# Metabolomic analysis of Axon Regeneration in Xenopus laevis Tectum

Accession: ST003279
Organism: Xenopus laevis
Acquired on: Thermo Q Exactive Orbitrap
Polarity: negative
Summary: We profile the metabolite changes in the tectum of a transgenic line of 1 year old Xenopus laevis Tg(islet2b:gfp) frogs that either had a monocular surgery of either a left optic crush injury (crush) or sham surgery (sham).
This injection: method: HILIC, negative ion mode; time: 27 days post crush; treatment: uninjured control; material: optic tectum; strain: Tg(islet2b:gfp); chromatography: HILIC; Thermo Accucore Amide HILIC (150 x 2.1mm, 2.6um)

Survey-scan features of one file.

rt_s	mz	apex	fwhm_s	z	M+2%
496	166.832	5.1e3	6	-	-
496	196.947	4.0e3	6	-	-
496	264.935	3.4e3	9	-	-
496	136.861	2.8e3	9	-	-
497	248.961	1.9e4	5	-	-
497	170.870	1.6e4	5	-	-
497	172.867	1.1e4	5	-	-
497	128.959	8.5e3	5	-	-
497	316.948	7.8e3	4	-	-
497	180.899	6.4e3	8	-	-
497	127.000	4.5e3	4	-	-
497	384.936	3.6e3	5	-	-
497	87.717	1.5e3	21	-	-
498	180.972	2.9e4	3	-	-
498	208.064	2.6e4	6	-	-
498	105.018	2.3e4	4	-	-
498	92.006	2.0e4	5	-	-
498	170.944	1.0e4	7	-	-
498	96.959	7.7e3	6	-	-
498	210.061	7.4e3	6	-	-
498	218.093	6.7e3	9	-	-
498	421.227	2.5e3	6	-	-
503	102.955	3.5e3	6	-	-
504	174.955	4.1e3	5	-	-
505	286.912	1.6e3	7	-	-
507	80.974	3.4e4	3	-	-
507	102.956	1.7e4	7	-	-
507	105.018	1.3e4	5	-	-
507	82.971	1.1e4	7	-	-
507	82.953	6.4e3	10	-	-
507	96.959	4.2e3	15	-	-
507	247.890	1.9e3	6	-	-
508	132.867	3.8e4	6	-	-
508	208.064	3.5e4	4	1	32
508	170.870	2.8e4	5	-	-
508	248.961	2.8e4	4	-	-
508	190.928	2.4e4	8	-	-
508	158.846	1.9e4	8	-	-
508	170.944	1.8e4	8	-	-
508	172.867	1.7e4	8	-	-
508	174.955	1.6e4	6	-	-
508	238.932	1.3e4	6	-	-
508	180.899	1.3e4	8	-	-
508	128.959	1.1e4	6	-	-
508	316.948	1.1e4	7	-	-
508	189.931	1.0e4	8	-	-
508	136.862	1.0e4	8	-	-
508	166.832	9.3e3	8	-	-
508	208.934	8.5e3	9	-	-
508	258.916	8.2e3	8	-	-
508	104.953	7.8e3	8	-	-
508	218.093	7.4e3	6	-	-
508	127.000	6.3e3	8	-	-
508	235.084	6.0e3	8	-	-
508	242.944	5.9e3	5	-	-
508	421.227	5.9e3	6	-	-
508	172.941	5.4e3	8	-	-
508	384.936	4.9e3	9	-	-
508	164.947	4.8e3	9	-	-
508	228.903	4.6e3	9	-	-
508	169.873	4.6e3	5	-	-
508	182.896	4.4e3	6	-	-
508	306.919	4.4e3	4	-	-
508	179.902	4.3e3	8	-	-
508	196.947	4.2e3	8	-	-
508	248.887	4.2e3	14	-	-
508	240.929	4.0e3	8	-	-
508	129.975	3.9e3	9	-	-
508	146.938	3.7e3	5	-	-
508	154.918	3.6e3	7	-	-
508	170.833	3.6e3	9	-	-
508	264.935	3.6e3	8	-	-
508	257.919	3.6e3	10	-	-
508	262.976	3.4e3	8	-	-
508	119.946	3.4e3	7	-	-
508	184.886	3.3e3	6	-	-
508	168.836	2.9e3	7	-	-
508	158.990	2.9e3	14	-	-
508	230.900	2.9e3	6	-	-
508	188.971	2.6e3	7	-	-
508	332.922	2.5e3	7	-	-
508	218.963	2.5e3	7	-	-
508	256.050	2.4e3	15	-	-
508	150.886	2.3e3	5	-	-
508	152.883	2.3e3	7	-	-
508	194.988	2.2e3	14	-	-
508	105.959	2.0e3	7	-	-
508	232.935	1.9e3	5	-	-
508	452.923	1.9e3	7	-	-
516	172.087	3.4e4	4	-	-
516	102.956	2.7e4	5	-	-
516	180.972	2.6e4	4	-	-
516	82.971	2.3e4	3	-	-
516	208.064	2.0e4	4	-	-
516	105.018	2.0e4	4	-	-
516	248.961	1.0e4	4	-	-
516	92.927	1.0e4	8	-	-
516	170.944	9.5e3	7	-	-
516	238.932	6.9e3	7	-	-
516	94.924	6.2e3	8	-	-
516	84.950	4.0e3	13	-	-
516	136.862	3.5e3	7	-	-
516	306.919	3.1e3	4	-	-
516	107.993	2.4e3	13	-	-
516	75.007	2.1e3	9	-	-
521	789.461	1.6e3	15	-	-
524	80.974	3.5e4	4	-	-
524	172.087	3.4e4	3	-	-
524	180.972	2.7e4	3	-	-
524	208.064	1.6e4	3	-	-
524	82.971	1.4e4	6	-	-
524	248.961	1.2e4	3	-	-
524	92.006	7.9e3	4	-	-
524	128.959	7.1e3	4	-	-
524	218.093	5.1e3	9	-	-
524	789.432	1.6e3	6	-	-
525	190.928	2.0e4	4	-	-
525	158.846	1.1e4	18	-	-
525	174.955	6.0e3	5	-	-
525	210.061	6.0e3	5	-	-
525	127.000	5.9e3	17	-	-
525	136.862	5.5e3	17	-	-
525	316.948	4.9e3	4	-	-
525	189.931	4.5e3	5	-	-
525	196.947	3.3e3	5	-	-
525	235.084	3.3e3	5	-	-
525	257.919	2.7e3	17	-	-
525	264.935	2.4e3	7	-	-
525	384.936	2.2e3	4	-	-
527	87.719	1.7e3	17	-	-
528	158.990	2.3e3	13	-	-
530	180.972	3.2e4	4	-	-
530	80.974	3.0e4	4	-	-
530	208.064	2.2e4	4	-	-
530	190.928	1.4e4	5	-	-
530	248.961	1.3e4	6	-	-
530	170.944	9.1e3	4	-	-
530	174.955	6.6e3	13	-	-
530	421.227	5.6e3	7	-	-
530	82.953	5.6e3	6	-	-
530	119.034	3.8e3	8	-	-
530	242.944	3.1e3	13	-	-
530	228.903	2.7e3	8	-	-
530	129.975	2.7e3	12	-	-
530	170.833	2.6e3	12	-	-
530	164.947	2.2e3	18	-	-
530	306.920	1.9e3	12	-	-
530	332.922	1.6e3	9	-	-
530	210.931	1.5e3	8	-	-
538	172.087	3.0e4	3	-	-
538	208.064	1.5e4	3	-	-
538	226.966	4.8e3	12	-	-
538	172.994	3.8e3	12	-	-
538	148.949	3.5e3	12	-	-
538	119.946	2.7e3	12	-	-
538	159.979	2.0e3	7	-	-
538	216.937	1.9e3	12	-	-
538	294.954	1.8e3	21	-	-
541	105.018	2.0e4	6	-	-
541	82.971	1.7e4	6	-	-
541	102.956	1.5e4	7	-	-
545	172.087	2.5e4	3	-	-
545	158.978	1.8e4	5	-	-
545	180.972	1.6e4	4	-	-
545	128.959	5.0e3	4	-	-
546	105.018	6.2e3	3	-	-
551	82.971	3.6e3	6	-	-
556	105.018	2.6e4	4	-	-
556	218.093	4.1e3	9	-	-
556	240.982	2.1e3	9	-	-
557	87.716	1.6e3	54	-	-
559	172.087	2.1e4	7	-	-
559	180.972	1.7e4	4	-	-
559	158.978	1.5e4	8	-	-
559	248.961	1.1e4	4	-	-
559	132.867	7.9e3	5	-	-
559	226.966	5.5e3	8	-	-
559	128.959	4.4e3	6	-	-
559	127.000	3.9e3	5	-	-
559	119.034	3.9e3	5	-	-
559	208.934	3.7e3	5	-	-
559	316.948	3.5e3	6	-	-
559	262.976	1.9e3	8	-	-
559	140.985	1.6e3	7	-	-
560	164.835	2.3e4	5	-	-
560	208.064	1.3e4	7	-	-
560	174.955	3.9e3	7	-	-
560	421.227	2.9e3	16	-	-
563	87.719	2.1e3	5	-	-
570	87.714	1.6e3	37	-	-
572	789.439	1.9e3	47	-	-
574	180.972	1.8e4	4	-	-
577	208.064	1.4e4	5	1	27
577	190.928	1.3e4	5	-	-
577	132.867	1.1e4	6	-	-
577	172.867	7.8e3	7	-	-
577	134.864	6.9e3	7	-	-
577	158.846	6.8e3	9	-	-
577	180.899	6.5e3	9	-	-
577	174.955	5.9e3	8	-	-
577	128.959	5.9e3	4	-	-
577	172.994	5.9e3	9	-	-
577	127.000	5.7e3	6	-	-
577	226.966	5.3e3	7	-	-
577	204.944	4.9e3	8	-	-
577	166.832	4.9e3	9	-	-
577	134.865	4.9e3	12	-	-
577	258.916	4.6e3	9	-	-
577	316.948	4.4e3	5	-	-
577	421.227	4.0e3	10	-	-
577	208.934	3.7e3	9	-	-
577	194.988	2.7e3	8	-	-
577	216.937	2.6e3	8	-	-
577	148.949	2.6e3	9	-	-
577	196.947	2.4e3	9	-	-
577	238.932	2.4e3	7	-	-
577	240.982	2.3e3	13	-	-
577	119.946	2.3e3	8	-	-
577	129.975	2.2e3	7	-	-
577	242.944	2.2e3	9	-	-
577	140.985	2.1e3	7	-	-
577	164.927	1.9e3	8	-	-
577	168.836	1.8e3	9	-	-
577	105.959	1.7e3	6	-	-
578	80.974	3.3e4	3	-	-
578	172.087	2.6e4	6	1	-
578	105.018	2.0e4	3	-	-
578	158.978	1.6e4	5	1	15
578	82.971	1.2e4	4	-	-
578	170.870	1.1e4	12	-	-
578	248.961	9.0e3	6	-	-
578	82.953	5.5e3	5	-	-
578	119.034	4.9e3	5	-	-
578	104.953	4.5e3	6	-	-
578	170.944	4.3e3	9	-	-
578	218.093	3.8e3	5	-	-
578	235.084	3.7e3	6	-	-
578	189.931	3.7e3	12	-	-
578	262.976	2.3e3	10	-	-
578	137.008	1.9e3	9	-	-
578	384.936	1.8e3	8	-	-
581	107.993	1.7e3	9	-	-
585	105.018	6.6e3	4	-	-
585	87.716	1.5e3	31	-	-
592	158.990	1.8e3	9	-	-
593	80.974	3.1e4	3	-	-
593	105.018	2.5e4	4	-	-
593	164.835	1.3e4	6	-	-
593	180.972	1.0e4	4	-	-
593	92.006	8.4e3	9	-	-
593	82.953	4.5e3	4	-	-
597	172.087	3.3e4	4	-	-
597	208.064	2.0e4	4	-	-
597	174.955	1.9e4	4	-	-
597	132.867	1.5e4	5	-	-
597	158.978	1.4e4	4	-	-
597	248.961	1.2e4	4	-	-
597	190.928	1.1e4	10	-	-
597	127.000	9.6e3	5	-	-
597	119.034	9.3e3	6	-	-
597	421.227	8.5e3	7	-	-
597	128.959	7.6e3	7	-	-
597	210.061	5.8e3	6	-	-
597	242.944	5.8e3	4	-	-
597	316.948	5.0e3	7	-	-
597	226.966	4.4e3	7	-	-
597	194.988	4.1e3	4	-	-
597	235.084	4.0e3	4	-	-
597	218.093	3.7e3	5	-	-
603	789.469	1.5e3	7	-	-
605	87.715	1.6e3	21	-	-
606	105.018	4.2e4	4	-	-
606	180.972	2.5e4	6	-	-
606	158.978	1.7e4	10	-	-
606	119.034	1.0e4	9	-	-
606	134.864	1.0e4	7	-	-
606	248.961	8.1e3	4	-	-
606	128.959	7.1e3	8	-	-
609	208.064	3.2e4	8	-	-
609	190.928	2.6e4	10	-	-
609	132.867	2.5e4	13	-	-
609	242.944	1.4e4	10	-	-
609	180.899	9.8e3	10	-	-
609	194.988	4.0e3	10	-	-
612	91.002	3.4e4	4	-	-
619	174.956	3.5e4	4	-	-
619	172.087	3.3e4	5	-	-
619	208.064	2.1e4	8	-	-
619	180.973	1.9e4	4	-	-
619	421.227	1.2e4	7	-	-
619	119.034	1.2e4	5	-	-
619	248.961	7.1e3	4	-	-
622	789.412	1.8e3	9	-	-
623	87.719	1.5e3	10	-	-
624	789.446	1.5e3	22	-	-
626	91.002	2.5e4	7	-	-
628	105.018	2.5e4	6	-	-
628	82.971	9.9e3	3	-	-
628	212.979	1.9e3	13	-	-
629	172.087	3.3e4	4	-	-
629	208.064	1.7e4	4	-	-
629	170.870	1.4e4	4	-	-
629	248.961	1.2e4	4	-	-
629	132.867	1.2e4	3	-	-
629	127.000	1.1e4	4	-	-
629	92.006	1.1e4	13	-	-
629	242.944	1.1e4	4	-	-
629	102.956	1.0e4	5	-	-
629	128.959	8.8e3	6	-	-
629	119.034	8.2e3	8	-	-
629	204.944	8.1e3	5	-	-
629	158.978	7.4e3	4	-	-
629	164.927	6.5e3	4	-	-
629	210.061	5.5e3	8	-	-
629	256.959	4.8e3	9	-	-
629	421.227	4.7e3	8	-	-
629	134.865	4.6e3	8	-	-
629	194.988	4.3e3	5	-	-
629	202.987	4.2e3	5	-	-
629	136.862	4.1e3	4	-	-
629	218.093	4.0e3	9	-	-
629	172.994	3.5e3	4	-	-
629	166.924	2.9e3	6	-	-
629	258.916	2.8e3	6	-	-
629	161.842	2.7e3	4	-	-
629	129.975	2.7e3	4	-	-
629	166.832	2.5e3	6	-	-
629	130.956	2.4e3	6	-	-
629	170.833	2.3e3	6	-	-
629	310.931	2.3e3	7	-	-
629	238.932	1.7e3	6	-	-
629	179.902	1.6e3	5	-	-
629	168.836	1.6e3	6	-	-
630	105.018	3.5e4	3	-	-
630	134.864	7.0e3	7	-	-
630	208.934	5.1e3	5	-	-
630	789.434	2.6e3	12	-	-
630	87.716	2.4e3	12	-	-
630	107.993	2.3e3	6	-	-
630	210.931	2.0e3	6	-	-
630	218.963	2.0e3	7	-	-
630	332.946	2.0e3	6	-	-
630	206.944	1.6e3	6	-	-
630	158.990	1.6e3	9	-	-
634	87.715	1.5e3	30	-	-
638	174.955	3.1e4	4	-	-
638	208.064	8.5e3	4	-	-
638	105.018	5.6e3	4	-	-
642	180.972	2.1e4	4	-	-
642	92.006	7.7e3	5	-	-
642	218.093	4.4e3	6	-	-
644	172.087	4.3e4	5	-	-
644	248.961	1.0e4	9	-	-
645	188.971	2.9e4	8	-	-
645	208.064	2.2e4	8	-	-
645	127.000	1.2e4	5	-	-
645	119.034	1.1e4	10	-	-
645	128.959	8.4e3	5	-	-
645	316.948	3.9e3	8	-	-
653	91.002	3.4e4	4	-	-
655	172.087	3.8e4	5	-	-
655	208.064	2.6e4	5	-	-
655	188.971	2.4e4	3	-	-
655	180.972	2.3e4	4	-	-
655	421.227	1.2e4	8	-	-
655	127.000	1.1e4	4	-	-
655	248.961	8.4e3	6	-	-
655	158.990	3.2e3	6	-	-
655	87.716	1.7e3	13	-	-
656	87.714	1.5e3	16	-	-
657	789.427	1.6e3	12	-	-
662	188.971	4.3e4	7	-	-
662	119.034	2.1e4	4	-	-
662	127.000	1.7e4	8	-	-
662	421.227	1.6e4	7	-	-
662	248.961	1.4e4	7	-	-
662	218.093	1.1e4	7	-	-
662	316.948	3.3e3	16	-	-
662	158.990	3.2e3	6	-	-
662	789.406	1.7e3	7	-	-
662	91.876	1.5e3	12	-	-
662	87.716	1.5e3	7	-	-
672	105.018	1.6e4	3	-	-
672	421.227	3.8e3	5	-	-
673	174.955	2.7e4	4	-	-
673	172.087	1.9e4	3	-	-
673	180.972	1.2e4	4	-	-
673	208.064	9.8e3	4	-	-
673	188.971	9.3e3	4	-	-
673	134.864	5.7e3	4	-	-
673	119.034	5.6e3	4	-	-
673	128.959	4.8e3	4	-	-
673	248.961	4.5e3	4	-	-
677	87.717	1.7e3	6	-	-
678	172.087	3.9e4	3	-	-
678	174.956	3.2e4	5	-	-
678	208.064	2.1e4	4	-	-
678	180.973	1.7e4	5	-	-
678	119.034	1.7e4	7	-	-
678	132.867	1.5e4	3	-	-
